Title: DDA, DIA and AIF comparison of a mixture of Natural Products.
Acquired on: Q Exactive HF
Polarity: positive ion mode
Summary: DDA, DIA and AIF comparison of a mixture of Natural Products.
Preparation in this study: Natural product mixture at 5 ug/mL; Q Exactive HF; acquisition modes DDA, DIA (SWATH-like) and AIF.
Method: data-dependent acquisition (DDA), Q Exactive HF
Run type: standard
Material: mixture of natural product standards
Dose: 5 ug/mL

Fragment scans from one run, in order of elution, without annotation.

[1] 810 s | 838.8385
strong (>30%): 90.9771 158.9641 226.9515
medium (5-30%): 294.9384 362.9260
weak (<5%): 224.9653 430.9147 467.2034

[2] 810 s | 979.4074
strong (>30%): 467.2049
medium (5-30%): 90.9773 198.9641 226.9530 242.9539 311.0889 355.0786 468.2096 664.1154
weak (<5%): 78.9954 136.8524 298.7469 890.3000

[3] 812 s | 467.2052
strong (>30%): 198.9649 242.9547 311.0900 355.0798 467.2052
medium (5-30%): 62.9824
weak (<5%): 51.9103 116.9925 217.1699 217.1949 224.9448 242.9259 337.0681 399.1801

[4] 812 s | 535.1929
strong (>30%): 198.9648 355.0793 467.2050
medium (5-30%): 62.9824 242.9544 311.0902 399.1768
weak (<5%): 51.9106 62.9789 279.6914 303.3246 320.2474 467.1296

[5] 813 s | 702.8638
strong (>30%): 90.9771 158.9642 226.9516
medium (5-30%): 362.9262
weak (<5%): 294.9397

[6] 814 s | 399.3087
strong (>30%): 399.3099
medium (5-30%): 216.9172 303.3239
weak (<5%): 142.9389 149.0226 187.0819

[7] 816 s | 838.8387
strong (>30%): 90.9772 158.9642 226.9516
medium (5-30%): 294.9384 362.9262 430.9134
weak (<5%): 217.1940 303.3314

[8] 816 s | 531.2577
strong (>30%): 531.2574
medium (5-30%): 90.9770 142.9386 411.3082
weak (<5%): 59.0270 158.9644 190.9708 226.9519 239.0854 265.1034 363.2459 427.3041 451.3004 490.4502

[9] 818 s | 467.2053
strong (>30%): 198.9650 242.9549 311.0898 355.0793 467.2046
medium (5-30%): 62.9825 216.7925 216.8176 303.3305
weak (<5%): 151.9377 181.8834 224.9417 270.9917

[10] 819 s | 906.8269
strong (>30%): 90.9771 158.9641 226.9514
medium (5-30%): 294.9388 362.9257 430.9135
weak (<5%): 303.3372 839.4342

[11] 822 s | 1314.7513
strong (>30%): 226.9516 430.9138
medium (5-30%): 90.9771 158.9642 294.9379 362.9264 498.9032 566.8872
weak (<5%): 203.8076 217.8353 634.8757 702.8696

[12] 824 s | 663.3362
strong (>30%): 663.3329
medium (5-30%): 216.7875 216.8141 543.3871
weak (<5%): 52.0423 90.9770 142.9378 168.2078 232.9800 303.3133 343.8790

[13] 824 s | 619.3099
strong (>30%): 619.3074
medium (5-30%): 217.8549 499.3600
weak (<5%): 64.9783 138.9000 142.9388 239.0873 398.1467 508.2139

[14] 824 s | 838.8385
strong (>30%): 90.9772 158.9642 226.9516
medium (5-30%): 362.9264 430.9127
weak (<5%): 294.9394 303.3236

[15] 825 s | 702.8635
strong (>30%): 90.9771 158.9642 226.9515
medium (5-30%): 362.9266
weak (<5%): 294.9388

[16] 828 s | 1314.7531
strong (>30%): 226.9516 430.9141
medium (5-30%): 90.9771 158.9643 362.9266 498.9002 566.8876
weak (<5%): 294.9395 301.8820 303.3447 550.4944 634.8772 702.8660

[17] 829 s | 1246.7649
strong (>30%): 158.9641 226.9517 430.9140
medium (5-30%): 90.9772 294.9398 362.9262 498.9026
weak (<5%): 303.3223 409.0768 566.8872 634.8719 702.8660

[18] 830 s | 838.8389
strong (>30%): 90.9771 158.9642 226.9516
medium (5-30%): 294.9391 362.9264 430.9120

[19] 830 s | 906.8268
strong (>30%): 90.9772 158.9642 226.9516
medium (5-30%): 294.9389 362.9261 430.9131
weak (<5%): 217.0431 217.0699

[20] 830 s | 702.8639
strong (>30%): 90.9771 158.9642 226.9515
weak (<5%): 294.9386 362.9258

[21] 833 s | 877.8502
strong (>30%): 90.9772 129.9878 158.9640 218.2563 226.9516 265.9624
medium (5-30%): 120.1118 124.9114 197.9754 198.9553 349.6603 362.9252 401.9373 873.4441

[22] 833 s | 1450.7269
strong (>30%): 158.9643 226.9517 362.9265 430.9145
medium (5-30%): 294.9377 303.3311 498.9005 566.8899 634.8729 702.8540
weak (<5%): 348.8473 434.0709 770.8422

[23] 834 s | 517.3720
strong (>30%): 517.3716
medium (5-30%): 90.9769 303.3454
weak (<5%): 277.8105

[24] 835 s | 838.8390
strong (>30%): 90.9772 158.9642 226.9517
medium (5-30%): 294.9389 362.9262 430.9139

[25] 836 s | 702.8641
strong (>30%): 90.9772 158.9642 226.9516
weak (<5%): 294.9388 362.9259

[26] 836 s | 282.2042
strong (>30%): 282.2039
medium (5-30%): 90.9772 217.0469

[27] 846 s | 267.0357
strong (>30%): 73.0474 91.0581 229.0019
medium (5-30%): 88.9764 116.0571 219.1418 220.7972 220.8174 252.9824 265.0201

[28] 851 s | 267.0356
strong (>30%): 73.0474 91.0579 229.0015
medium (5-30%): 211.0276 220.7995 225.0426 227.0225 247.0129 251.0033 252.9828 265.0194 267.0352
weak (<5%): 65.9666 207.8057

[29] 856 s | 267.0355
strong (>30%): 73.0475 91.0579 229.0015
medium (5-30%): 225.0429 227.0224 247.0124 251.0052 252.9841 265.0208 267.0351
weak (<5%): 114.0738 211.0262 220.7936 248.9906

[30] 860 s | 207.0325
strong (>30%): 73.0476 91.0579 92.9228 95.0606 137.0823 207.0325
medium (5-30%): 82.9372 96.0947

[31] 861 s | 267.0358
strong (>30%): 73.0475 91.0579 229.0013
medium (5-30%): 211.0279 220.8082 225.0430 227.0224 247.0111 251.0051 252.9837 265.0195 267.0355
weak (<5%): 210.9917 250.9714

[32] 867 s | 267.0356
strong (>30%): 73.0474 91.0579 229.0016 252.9838
medium (5-30%): 211.0274 220.8021 225.0435 227.0226 247.0130 251.0049 265.0204 267.0352
weak (<5%): 210.9900 248.9897

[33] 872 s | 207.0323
strong (>30%): 73.0474 91.0577 179.0930
medium (5-30%): 60.0125

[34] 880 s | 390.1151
strong (>30%): 283.0302 285.0464
medium (5-30%): 267.0023 301.0404
weak (<5%): 166.1364 208.2594 269.0150

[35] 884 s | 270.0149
strong (>30%): 50.0475 91.0581 116.9991 146.8286 185.1138 188.1162

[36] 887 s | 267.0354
strong (>30%): 73.0474 91.0579 229.0016
medium (5-30%): 211.0277 225.0431 227.0230 251.0043 252.9835 265.0197 267.0356
weak (<5%): 114.0741 209.0119 240.9471 247.0124

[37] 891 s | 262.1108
strong (>30%): 73.0475 91.0579 239.0952
medium (5-30%): 221.0848
weak (<5%): 70.9474 106.9464 114.0738 116.0528

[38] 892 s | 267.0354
strong (>30%): 73.0474 91.0579 229.0016
medium (5-30%): 225.0424 227.0226 248.9896 251.0047 252.9832 265.0197 267.0351
weak (<5%): 75.0267 209.0116 211.0271 247.0116

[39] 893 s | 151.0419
strong (>30%): 67.0297 68.0330 68.0502 69.0579 81.0704 86.0238 93.0546 95.0858 100.9360 109.0653 109.1010 110.0798 123.0795 151.0419

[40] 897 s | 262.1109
strong (>30%): 73.0474 91.0579 239.0949
medium (5-30%): 221.0849
weak (<5%): 223.0647

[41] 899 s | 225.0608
strong (>30%): 73.0472 75.0442 91.0579 207.0322 209.0114 209.0313 211.0096

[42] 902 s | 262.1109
strong (>30%): 73.0474 91.0578 239.0951
medium (5-30%): 221.0849
weak (<5%): 116.0526 247.2990 251.1927

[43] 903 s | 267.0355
strong (>30%): 73.0475 91.0579
medium (5-30%): 211.0270 225.0424 227.0228 229.0016 251.0045 252.9834 265.0200 267.0351
weak (<5%): 240.9476 247.0126 248.9904 250.9716

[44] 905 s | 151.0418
strong (>30%): 67.0298 68.0331 69.0580 75.0441 81.0704 82.0530 93.0546 95.0859 100.9362 109.0652 109.0765 110.0798 123.0800 151.0415

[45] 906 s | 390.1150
strong (>30%): 283.0305 285.0461
medium (5-30%): 283.0657 301.0407
weak (<5%): 77.9045 122.8308 194.1153 209.1238 267.0012 267.0351 269.0145 300.6786

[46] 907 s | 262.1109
strong (>30%): 73.0474 91.0579 239.0951
medium (5-30%): 221.0849
weak (<5%): 103.0763

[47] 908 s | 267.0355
strong (>30%): 73.0474 91.0579 229.0016
medium (5-30%): 211.0274 225.0435 227.0221 247.0116 248.9904 251.0050 252.9834 265.0199 267.0353
weak (<5%): 192.9829 240.9466

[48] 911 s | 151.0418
strong (>30%): 67.0298 67.0549 68.0331 69.0580 73.0479 75.0444 81.0707 93.0549 95.0858 100.9359 110.0798 123.0805 144.8944 151.0419

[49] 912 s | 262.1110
strong (>30%): 73.0475 91.0580 239.0953
medium (5-30%): 221.0854
weak (<5%): 97.9067 239.1230 244.9610

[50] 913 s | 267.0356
strong (>30%): 73.0474 91.0579 229.0014
medium (5-30%): 211.0263 225.0427 227.0221 251.0045 252.9833 265.0194 267.0350
weak (<5%): 210.9911 240.9470 247.0123 248.9879

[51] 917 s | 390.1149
strong (>30%): 283.0303 285.0463
medium (5-30%): 267.0003 269.0145 285.0114 301.0406
weak (<5%): 76.0915 142.8230 148.8389 154.0002 267.0354

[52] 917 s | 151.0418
strong (>30%): 67.0551 68.0331 69.0580 81.0702 82.0530 93.0544 95.0859 100.9361 109.0757 109.1014 110.0720 110.0799 123.0802 151.0418

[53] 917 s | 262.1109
strong (>30%): 73.0474 91.0579 239.0950
medium (5-30%): 221.0838
weak (<5%): 116.0534 235.7928

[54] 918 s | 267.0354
strong (>30%): 73.0474 91.0578 229.0017
medium (5-30%): 211.0266 225.0426 227.0226 251.0046 252.9832 265.0197 267.0352
weak (<5%): 240.9464 247.0112 248.9887 250.9686

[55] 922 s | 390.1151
strong (>30%): 283.0306 285.0461
medium (5-30%): 222.1155 267.0003 269.0152 301.0412
weak (<5%): 142.1603 213.1827

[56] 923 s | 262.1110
strong (>30%): 73.0475 91.0579 239.0950
medium (5-30%): 221.0854
weak (<5%): 239.1159 240.8984

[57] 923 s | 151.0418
strong (>30%): 67.0297 68.0330 69.0453 69.0579 73.0473 81.0705 82.0531 86.0243 95.0858 100.9359 109.1012 110.0795 123.0801 151.0413

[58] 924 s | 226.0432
strong (>30%): 226.0433
medium (5-30%): 168.7499 218.5232
weak (<5%): 56.4923 56.5540 79.2800 96.5161 103.7729 212.5820

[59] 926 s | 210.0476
strong (>30%): 87.0447 105.0331 122.0959 125.0825 126.0857 141.0483 182.0750 210.0484
medium (5-30%): 111.0667

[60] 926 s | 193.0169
strong (>30%): 57.0710 96.0566 120.0565 137.0831 161.0825 167.0560
medium (5-30%): 57.9695 69.0460 95.0612 149.0466 169.0365

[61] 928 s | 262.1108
strong (>30%): 73.0474 91.0579 239.0950
medium (5-30%): 221.0840
weak (<5%): 63.9035 101.8582 105.1263 223.0629

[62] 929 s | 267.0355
strong (>30%): 73.0474 91.0579 229.0018
medium (5-30%): 211.0262 225.0423 227.0229 248.9896 251.0053 252.9836 265.0196 267.0355
weak (<5%): 114.0736 240.9471 247.0130

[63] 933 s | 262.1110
strong (>30%): 73.0474 91.0578 239.0951
medium (5-30%): 221.0848

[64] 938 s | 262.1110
strong (>30%): 73.0474 91.0579 239.0949
medium (5-30%): 221.0845
weak (<5%): 69.9069 88.0216 89.0511 110.9856 116.0531 202.1761

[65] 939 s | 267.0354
strong (>30%): 73.0474 91.0578 229.0015
medium (5-30%): 211.0266 225.0424 227.0227 251.0043 252.9831 265.0199 267.0354
weak (<5%): 240.9469 247.0125 248.9894 250.9710

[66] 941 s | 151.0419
strong (>30%): 67.0299 68.0330 68.0501 69.0578 73.0474 82.0531 93.0547 95.0861 100.9358 109.1014 110.0796 123.0800 151.0418
medium (5-30%): 81.0703

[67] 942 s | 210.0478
strong (>30%): 59.0501 87.0446 111.0667 125.0822 126.0859 141.0474 182.0741 210.0476

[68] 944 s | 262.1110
strong (>30%): 73.0475 91.0579 239.0949
medium (5-30%): 221.0855
weak (<5%): 62.0330 128.9252 210.2676 239.0732

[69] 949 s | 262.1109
strong (>30%): 73.0474 91.0580 239.0951
medium (5-30%): 219.7725 221.0844
weak (<5%): 65.9761 86.8970 114.0736

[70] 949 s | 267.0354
strong (>30%): 73.0474 91.0579 229.0015
medium (5-30%): 211.0269 225.0422 227.0223 251.0050 252.9835 265.0200 267.0350
weak (<5%): 59.0318 240.9466 247.0118 248.9888

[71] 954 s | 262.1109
strong (>30%): 73.0474 91.0579 239.0950
medium (5-30%): 218.9425 221.0848

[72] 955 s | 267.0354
strong (>30%): 73.0475 91.0579 229.0015
medium (5-30%): 211.0273 225.0426 227.0222 251.0042 252.9832 265.0194 267.0352
weak (<5%): 240.9460 247.0129 248.9893 250.9694

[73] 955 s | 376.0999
strong (>30%): 269.0149 285.0103
medium (5-30%): 130.8256 271.0308 283.0290

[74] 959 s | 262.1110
strong (>30%): 73.0475 91.0579 239.0951
medium (5-30%): 221.0845
weak (<5%): 100.0303 110.9030 239.1233 247.2065

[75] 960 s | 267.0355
strong (>30%): 73.0475 91.0579 229.0016
medium (5-30%): 211.0275 225.0437 227.0221 248.9895 251.0054 252.9836 265.0198 267.0353
weak (<5%): 75.0268 247.0126 250.9683
